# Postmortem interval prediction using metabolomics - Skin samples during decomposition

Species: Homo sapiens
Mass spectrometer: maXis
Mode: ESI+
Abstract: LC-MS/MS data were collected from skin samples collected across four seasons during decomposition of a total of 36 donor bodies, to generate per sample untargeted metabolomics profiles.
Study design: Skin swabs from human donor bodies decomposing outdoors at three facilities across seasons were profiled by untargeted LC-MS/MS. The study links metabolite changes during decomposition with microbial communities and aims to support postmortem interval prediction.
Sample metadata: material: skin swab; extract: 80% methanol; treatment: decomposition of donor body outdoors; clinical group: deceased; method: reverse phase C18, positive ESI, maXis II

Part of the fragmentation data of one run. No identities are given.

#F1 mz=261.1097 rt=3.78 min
259.155(45)
254.028(43)
238.100(56)
225.148(72)
219.098(68)
197.152(71)
148.043(20)
139.037(76)
119.028(100)
113.050(91)
107.079(65)
99.014(69)

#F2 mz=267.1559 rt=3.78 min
267.152(100)
253.068(20)
249.161(8)
249.115(15)
245.074(12)
245.048(9)
243.053(11)
223.136(12)
217.074(19)
207.111(15)
204.134(16)
175.135(23)
169.076(4)
158.077(5)
139.121(16)
135.053(17)
129.070(15)
126.047(11)
121.064(19)
109.076(18)
97.105(14)

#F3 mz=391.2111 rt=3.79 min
389.258(69)
389.200(94)
389.122(62)
381.117(47)
374.222(39)
372.163(38)
371.201(50)
371.144(53)
356.143(48)
341.131(41)
333.182(59)
322.176(42)
310.186(46)
289.196(63)
280.118(47)
277.174(46)
235.097(42)
233.088(43)
233.060(43)
183.105(42)
169.088(41)
167.037(100)
162.023(48)
149.025(69)
139.084(43)
131.056(53)
105.026(43)
98.066(53)

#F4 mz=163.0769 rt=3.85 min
163.076(100)
138.995(15)
106.037(18)
105.033(31)

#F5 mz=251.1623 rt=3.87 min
251.159(100)
247.058(7)
246.045(11)
233.185(10)
233.119(3)
229.083(6)
229.020(12)
212.061(6)
175.108(7)
173.139(3)
168.067(7)
124.984(8)

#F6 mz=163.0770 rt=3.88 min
163.075(100)
105.037(14)
101.082(15)

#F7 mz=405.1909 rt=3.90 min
405.187(100)
387.201(38)
387.130(11)
386.225(14)
371.204(12)
350.119(11)
345.165(13)
343.193(14)
337.093(14)
305.145(13)
302.123(11)
269.133(15)
261.134(13)
254.099(11)
247.098(13)
243.125(45)
233.088(32)
227.125(33)
220.001(11)
199.134(14)
199.082(16)
198.091(11)
156.096(12)
149.094(17)
131.094(18)
125.095(22)
123.077(19)
120.088(12)

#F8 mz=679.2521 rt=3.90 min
449.234(3)
390.177(3)
385.233(4)
367.168(7)
366.143(29)
365.215(4)
365.190(4)
365.131(100)
365.073(14)
363.216(6)
338.110(15)
337.105(50)
337.038(4)
335.186(6)
293.068(3)
273.102(4)
257.148(3)
248.140(3)
227.077(4)
211.120(3)
202.084(4)
197.116(3)
165.088(3)
119.081(3)
109.063(3)
107.045(4)
93.075(3)
81.037(4)

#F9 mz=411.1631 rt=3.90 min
411.166(100)
409.256(11)
409.227(8)
386.268(4)
379.250(6)
366.240(5)
359.198(6)
351.147(12)
333.078(5)
294.124(4)
291.123(15)
257.032(5)
233.077(6)
233.009(5)
231.096(6)
231.072(5)
219.138(6)
209.153(5)
195.064(6)
184.104(4)
175.024(6)
167.111(6)
164.121(5)
151.068(6)
149.100(6)
107.089(4)
99.046(5)
93.056(5)

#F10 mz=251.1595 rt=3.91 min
247.093(47)
233.077(87)
217.195(53)
207.076(88)
192.116(60)
191.137(79)
191.103(65)
149.054(100)
131.054(72)
85.029(85)

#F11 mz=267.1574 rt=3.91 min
267.155(100)
265.248(9)
265.184(5)
251.174(11)
249.849(6)
248.132(11)
220.116(4)
215.016(13)
214.015(6)
211.063(14)
169.044(10)
165.049(10)
161.127(7)
149.103(14)
113.087(17)

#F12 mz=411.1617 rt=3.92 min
409.274(36)
409.221(78)
409.180(54)
409.085(36)
395.238(43)
352.146(100)
351.149(66)
349.201(36)
347.225(54)
341.235(48)
292.103(41)
291.120(39)
273.012(43)
257.050(35)
257.010(57)
249.124(36)
233.146(43)
233.108(43)
209.127(37)
209.081(41)
193.124(39)
183.102(39)
169.085(39)
163.097(38)
160.943(47)
160.034(53)
157.086(43)
97.063(46)

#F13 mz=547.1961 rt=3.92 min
493.258(6)
473.277(4)
447.179(4)
360.078(5)
356.127(8)
339.118(5)
338.098(25)
337.103(100)
337.001(5)
309.175(9)
309.129(6)
308.152(5)
307.182(6)
307.153(7)
294.175(5)
287.112(5)
273.098(5)
262.116(4)
261.114(16)
261.089(6)
253.156(4)
239.081(5)
233.083(19)
222.004(5)
199.150(4)
179.005(6)
156.080(5)
112.983(6)

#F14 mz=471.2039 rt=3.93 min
471.207(2)
469.250(5)
469.147(4)
453.172(2)
435.323(2)
435.195(3)
346.035(2)
309.145(5)
267.149(2)
267.103(2)
263.115(2)
262.116(18)
261.151(2)
261.110(100)
261.026(3)
259.883(2)
259.077(3)
243.120(3)
235.923(2)
235.135(2)
235.073(2)
233.078(46)
215.011(2)
203.132(2)
176.096(2)
149.101(2)
133.072(2)
121.110(2)

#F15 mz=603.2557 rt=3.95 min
478.195(3)
396.134(3)
391.203(3)
367.177(7)
367.153(4)
366.142(20)
366.088(3)
365.137(100)
363.193(7)
360.094(3)
337.095(3)
335.158(3)
319.165(3)
293.130(3)
289.911(3)
262.117(4)
261.109(21)
234.074(3)
191.107(3)
181.131(3)
169.093(5)
167.109(3)
160.985(3)
159.122(4)
125.065(4)
109.070(4)
105.077(3)
93.071(3)

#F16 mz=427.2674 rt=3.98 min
427.265(100)
425.254(12)
425.199(9)
425.166(5)
409.252(4)
393.242(6)
382.044(4)
381.264(6)
373.301(5)
327.154(4)
315.095(4)
307.126(6)
285.131(7)
276.266(4)
275.136(7)
262.095(4)
241.082(4)
233.095(5)
233.073(7)
227.132(4)
223.170(5)
191.075(4)
189.123(6)
182.072(4)
181.118(6)
177.055(4)
151.112(5)
148.075(4)

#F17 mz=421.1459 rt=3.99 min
421.144(100)
419.241(12)
419.189(10)
369.175(2)
368.248(2)
367.192(2)
333.124(2)
295.170(2)
289.030(2)
276.191(2)
266.141(3)
264.151(2)
262.100(2)
261.109(7)
253.096(2)
237.105(3)
235.099(2)
229.067(3)
224.134(2)
205.968(2)
205.090(3)
204.049(2)
203.052(2)
191.064(2)
177.128(2)
163.067(2)
110.061(2)
85.066(2)

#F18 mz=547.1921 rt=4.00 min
541.525(7)
533.321(9)
531.164(7)
493.294(8)
451.168(8)
425.184(10)
403.202(8)
365.175(7)
338.109(35)
337.104(100)
337.073(39)
337.012(11)
313.143(13)
310.218(10)
309.221(15)
309.200(21)
309.154(15)
309.073(9)
307.152(11)
285.155(8)
283.102(9)
261.114(17)
261.084(21)
261.043(9)
253.174(7)
233.079(26)
173.079(9)
93.057(8)

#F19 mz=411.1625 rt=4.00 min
411.165(100)
409.278(22)
409.225(25)
391.206(15)
373.190(12)
357.207(13)
341.237(15)
339.238(11)
322.219(13)
313.051(21)
297.032(9)
294.220(9)
291.106(13)
283.028(18)
267.126(10)
261.098(17)
257.042(10)
237.100(11)
234.974(10)
226.112(22)
215.008(14)
201.964(11)
183.147(12)
163.113(13)
157.082(13)
153.042(17)
127.107(12)
107.085(15)

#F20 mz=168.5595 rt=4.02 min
151.025(5)
145.004(36)
123.110(26)
105.035(100)
101.099(16)
99.043(27)

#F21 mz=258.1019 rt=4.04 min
258.099(100)
251.071(11)
241.133(8)
240.118(11)
239.122(7)
237.003(6)
215.998(5)
215.024(40)
215.001(23)
214.973(8)
209.073(12)
197.005(26)
196.982(9)
193.017(6)
191.060(15)
178.999(16)
178.960(6)
175.094(6)
164.080(78)
163.077(52)
161.992(5)
160.980(10)
133.011(7)
132.005(6)
115.010(6)
106.035(24)
105.035(51)
105.017(14)

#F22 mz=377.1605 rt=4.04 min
375.268(8)
360.117(8)
359.236(9)
353.128(8)
343.244(8)
315.085(10)
313.093(27)
295.097(52)
280.109(8)
278.075(10)
258.102(100)
258.004(11)
255.053(10)
237.039(10)
215.018(14)
209.073(11)
209.040(8)
201.109(9)
197.147(7)
197.004(24)
179.015(12)
163.992(8)
163.079(13)
161.994(8)
160.987(28)
149.070(10)
149.053(12)
105.037(38)

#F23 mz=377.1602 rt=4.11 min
375.176(3)
314.091(7)
313.098(16)
313.031(3)
296.089(9)
295.084(35)
295.039(5)
289.131(3)
281.057(6)
279.089(3)
278.065(3)
277.079(10)
259.102(5)
258.099(100)
258.021(3)
255.064(4)
237.048(3)
217.123(3)
215.021(13)
209.060(6)
197.076(4)
197.013(12)
191.051(4)
182.994(3)
178.995(10)
160.992(21)
145.066(3)
105.036(15)

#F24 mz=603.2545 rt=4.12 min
600.283(2)
387.214(3)
383.183(3)
369.203(4)
367.134(6)
366.138(22)
366.074(2)
365.199(7)
365.137(100)
364.172(2)
363.221(3)
363.180(2)
363.157(3)
337.100(2)
287.118(2)
263.100(2)
262.111(4)
261.110(40)
261.059(3)
256.039(2)
249.110(2)
231.100(2)
229.074(2)
227.051(2)
209.079(2)
177.118(3)
177.095(2)
133.086(2)

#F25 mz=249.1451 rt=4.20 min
249.144(100)
233.139(3)
231.026(5)
207.058(6)
205.045(6)
185.110(6)
177.048(4)

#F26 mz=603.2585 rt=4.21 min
601.311(4)
431.258(4)
387.055(4)
367.185(4)
366.184(5)
366.135(13)
365.134(100)
365.067(5)
353.237(5)
337.115(7)
335.155(4)
294.115(4)
287.119(4)
283.150(5)
275.091(4)
263.135(4)
262.101(4)
261.113(19)
259.096(5)
253.088(6)
226.846(4)
160.998(4)
154.017(4)
151.026(5)
144.100(4)
139.041(4)
95.045(4)
93.072(4)

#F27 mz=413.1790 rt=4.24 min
411.226(30)
411.155(32)
404.116(21)
393.272(17)
387.188(18)
355.173(52)
352.119(17)
351.141(24)
308.116(22)
307.122(46)
247.103(25)
235.133(37)
235.080(19)
213.126(24)
203.092(73)
195.157(26)
193.085(50)
186.126(18)
175.114(37)
167.107(28)
167.085(17)
163.081(17)
159.071(17)
149.060(100)
117.070(20)
115.043(59)
95.047(34)
89.025(20)

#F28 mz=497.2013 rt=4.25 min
497.196(48)
495.268(2)
495.219(4)
477.283(2)
439.178(2)
438.171(4)
437.181(15)
379.164(3)
378.170(6)
377.155(7)
353.249(2)
344.055(2)
337.113(2)
335.218(2)
317.155(2)
317.102(2)
262.112(10)
261.109(100)
260.100(14)
259.094(84)
259.021(3)
257.115(3)
226.069(2)
205.127(3)
197.006(2)
175.112(6)
133.103(3)
95.052(3)

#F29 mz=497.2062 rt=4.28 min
495.291(3)
495.191(2)
438.192(2)
437.184(7)
404.128(2)
377.151(5)
355.072(2)
340.123(2)
338.198(2)
337.096(2)
307.149(2)
295.147(2)
273.087(2)
262.115(12)
261.109(100)
260.106(6)
260.086(7)
259.093(90)
251.138(2)
250.147(2)
238.051(2)
236.130(2)
235.100(2)
202.109(3)
181.126(3)
178.094(2)
164.092(2)
137.100(2)

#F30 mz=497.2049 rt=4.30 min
497.199(42)
495.191(7)
494.238(4)
441.143(4)
438.156(5)
437.177(8)
437.130(4)
420.039(4)
377.158(9)
349.243(4)
317.141(4)
317.105(9)
267.156(4)
262.118(26)
261.110(100)
261.061(15)
260.092(7)
259.094(36)
259.058(6)
257.120(5)
241.047(3)
233.074(4)
223.122(4)
197.016(3)
181.051(5)
175.115(3)
157.102(4)
95.052(4)

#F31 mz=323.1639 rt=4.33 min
323.160(100)
321.261(4)
321.166(3)
321.141(3)
321.119(3)
307.182(3)
305.183(3)
287.198(4)
287.168(4)
287.127(3)
284.211(3)
283.162(3)
280.192(3)
279.211(3)
271.076(4)
265.250(5)
247.069(4)
231.028(4)
225.131(3)
215.018(3)
201.168(4)
199.151(5)
197.000(4)
171.130(4)
161.112(3)
161.055(5)
153.067(4)
107.051(4)

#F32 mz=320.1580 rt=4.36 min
302.191(6)
301.150(11)
301.097(14)
285.761(8)
284.176(60)
283.174(71)
283.153(72)
276.155(11)
268.099(17)
267.085(27)
261.103(7)
257.133(10)
255.035(9)
253.087(10)
251.087(12)
249.064(23)
243.142(14)
190.120(9)
189.116(7)
179.071(20)
170.072(15)
166.117(19)
161.035(13)
125.018(14)
109.061(10)
108.050(21)
107.048(100)

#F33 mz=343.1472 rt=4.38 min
343.151(4)
341.247(10)
341.199(9)
325.195(5)
323.156(5)
309.189(7)
307.189(5)
303.081(7)
293.221(6)
289.088(5)
282.103(5)
277.182(7)
251.158(6)
241.162(5)
209.119(7)
195.040(6)
183.115(8)
181.063(7)
179.067(5)
164.079(11)
164.042(5)
163.074(100)
163.033(12)
155.107(6)
153.092(5)
139.079(4)
107.087(10)
105.032(11)

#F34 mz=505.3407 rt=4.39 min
503.306(38)
503.236(42)
503.177(36)
487.229(29)
439.156(26)
433.149(29)
415.151(35)
403.418(31)
391.078(36)
365.182(25)
337.103(50)
335.149(30)
329.113(35)
297.188(30)
267.168(34)
267.147(57)
265.130(26)
263.119(29)
261.124(55)
261.084(36)
249.046(26)
233.085(100)
233.034(39)
211.128(38)
209.078(26)
177.130(37)
161.133(35)
157.084(34)

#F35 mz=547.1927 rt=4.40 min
545.266(4)
545.210(4)
511.224(3)
493.300(3)
407.021(3)
375.090(3)
370.112(4)
362.225(4)
351.835(3)
347.229(3)
345.123(3)
339.108(4)
338.112(26)
337.975(3)
337.100(100)
337.056(10)
337.029(8)
335.194(8)
309.171(3)
307.123(5)
283.109(3)
261.099(4)
235.139(7)
233.078(13)
212.087(3)
184.948(3)
181.084(3)
111.084(5)

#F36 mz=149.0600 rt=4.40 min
149.057(100)
131.046(15)
106.037(15)
105.032(18)
81.068(10)

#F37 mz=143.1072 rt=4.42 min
143.110(100)
97.339(4)
97.088(13)

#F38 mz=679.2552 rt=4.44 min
677.323(6)
651.108(3)
595.403(3)
542.140(3)
532.290(4)
500.336(3)
455.264(3)
373.111(4)
367.115(16)
366.189(4)
366.133(20)
365.134(100)
365.066(11)
363.170(4)
357.259(3)
353.236(4)
352.218(8)
351.211(12)
351.172(4)
339.108(5)
338.097(9)
337.105(67)
337.008(4)
205.126(4)
179.096(5)
167.096(3)
145.087(4)
105.067(4)

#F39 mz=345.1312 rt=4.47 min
343.210(8)
329.213(9)
327.166(8)
309.198(7)
308.194(14)
307.140(9)
293.215(16)
267.071(13)
265.036(10)
259.089(8)
244.062(9)
225.109(7)
223.179(9)
195.058(7)
191.060(10)
180.072(13)
179.068(34)
179.028(10)
171.103(9)
169.080(7)
165.077(9)
164.079(14)
163.077(100)
163.055(37)
153.005(15)
135.040(11)
129.070(14)
106.037(9)

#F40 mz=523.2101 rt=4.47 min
523.205(100)
521.325(23)
521.266(10)
507.992(14)
505.340(8)
490.244(8)
485.191(10)
473.975(8)
464.164(13)
463.199(32)
403.166(8)
365.131(9)
337.032(9)
331.053(9)
307.151(10)
293.196(11)
283.151(10)
249.113(8)
248.910(9)
224.054(8)
223.092(9)
197.021(10)
184.127(9)
163.079(12)
159.109(8)
118.064(9)
117.045(8)
95.088(9)

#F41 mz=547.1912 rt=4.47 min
545.342(9)
545.264(4)
513.291(4)
477.316(3)
471.261(4)
371.256(4)
359.186(5)
339.107(5)
338.111(18)
338.094(18)
337.104(100)
337.030(7)
336.187(5)
335.173(5)
333.188(5)
311.113(4)
307.149(7)
307.129(9)
293.209(5)
291.145(4)
261.118(6)
261.086(6)
233.078(17)
233.027(5)
229.920(3)
177.051(4)
149.988(4)
123.044(5)

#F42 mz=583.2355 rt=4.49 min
583.227(100)
581.362(3)
563.220(3)
524.214(8)
523.209(19)
463.195(12)
423.185(3)
421.219(3)
411.144(3)
403.168(11)
346.167(3)
344.163(4)
343.152(8)
337.111(7)
330.178(3)
286.108(3)
283.134(5)
280.159(3)
267.162(10)
265.138(3)
261.107(4)
201.118(7)
181.044(4)
163.116(3)
156.091(3)
155.086(3)
153.072(3)
141.059(3)

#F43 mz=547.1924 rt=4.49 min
545.298(7)
529.240(4)
515.332(3)
407.044(4)
373.131(4)
351.209(5)
351.180(4)
339.182(5)
338.146(5)
338.111(19)
337.107(100)
337.027(4)
321.163(4)
309.117(3)
299.098(4)
277.186(5)
275.127(5)
275.111(4)
275.085(4)
246.108(4)
243.162(6)
233.091(17)
184.105(3)
181.086(4)
179.073(3)
173.100(5)
161.097(4)
91.054(4)

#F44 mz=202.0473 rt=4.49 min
202.046(100)
132.108(12)
124.082(17)
97.091(14)
87.034(13)

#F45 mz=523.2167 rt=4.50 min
523.217(100)
521.320(15)
463.197(11)
461.238(9)
438.153(8)
405.074(11)
403.170(12)
363.209(13)
349.163(8)
311.186(9)
287.110(9)
282.151(9)
279.199(15)
275.128(8)
264.061(9)
261.112(16)
251.178(9)
233.086(10)
229.071(10)
221.067(8)
201.107(12)
182.020(10)
177.103(10)
171.118(9)
142.083(8)
123.044(9)
117.077(11)
95.048(10)

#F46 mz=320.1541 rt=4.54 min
320.157(100)
318.214(4)
318.024(5)
253.028(13)
247.063(20)
243.104(10)
225.099(9)
223.115(11)
211.105(6)
197.117(21)
197.078(18)
197.009(11)
194.959(9)
188.054(13)
185.089(10)
179.144(16)
163.071(11)
141.095(12)
131.075(12)

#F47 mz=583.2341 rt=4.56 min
583.234(100)
581.370(4)
581.343(4)
580.324(6)
535.336(5)
524.230(8)
524.184(5)
523.220(16)
465.180(4)
463.182(14)
463.043(4)
404.169(6)
403.173(12)
358.137(4)
347.251(5)
347.180(5)
338.104(4)
337.104(7)
297.085(6)
293.208(5)
269.158(8)
261.139(5)
220.044(4)
206.084(4)
201.131(7)
183.109(4)
167.092(4)
167.054(5)

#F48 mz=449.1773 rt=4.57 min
449.182(100)
447.232(9)
447.190(9)
430.245(15)
429.230(14)
411.238(20)
343.100(7)
341.087(21)
327.122(7)
259.151(17)
247.063(9)
245.138(8)
242.137(10)
241.146(24)
238.081(16)
238.033(10)
237.080(24)
229.072(13)
227.131(18)
227.047(8)
194.083(8)
193.087(27)
193.050(8)
150.061(9)
150.018(9)
149.057(70)
149.027(32)
139.115(10)

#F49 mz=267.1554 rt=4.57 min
267.156(100)
251.207(6)
251.119(14)
233.190(11)
233.170(11)
225.093(15)
215.072(10)
210.138(12)
207.027(4)
183.092(15)
167.103(13)
149.054(14)
147.117(10)
112.123(18)
106.039(9)
105.072(11)
97.104(17)

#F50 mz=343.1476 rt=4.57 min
339.180(4)
327.141(4)
325.160(3)
323.200(4)
319.158(5)
308.871(6)
306.201(3)
281.183(4)
277.223(7)
273.196(5)
261.153(4)
259.054(3)
249.023(5)
219.049(5)
217.143(4)
199.053(5)
189.103(4)
181.010(5)
164.085(13)
163.074(100)
163.042(22)
155.111(8)
149.985(6)
149.067(7)
125.098(7)
106.034(6)
105.035(19)
105.013(6)

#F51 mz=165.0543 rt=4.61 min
165.053(100)
162.011(8)
137.076(7)
124.078(6)
121.029(14)
105.031(8)
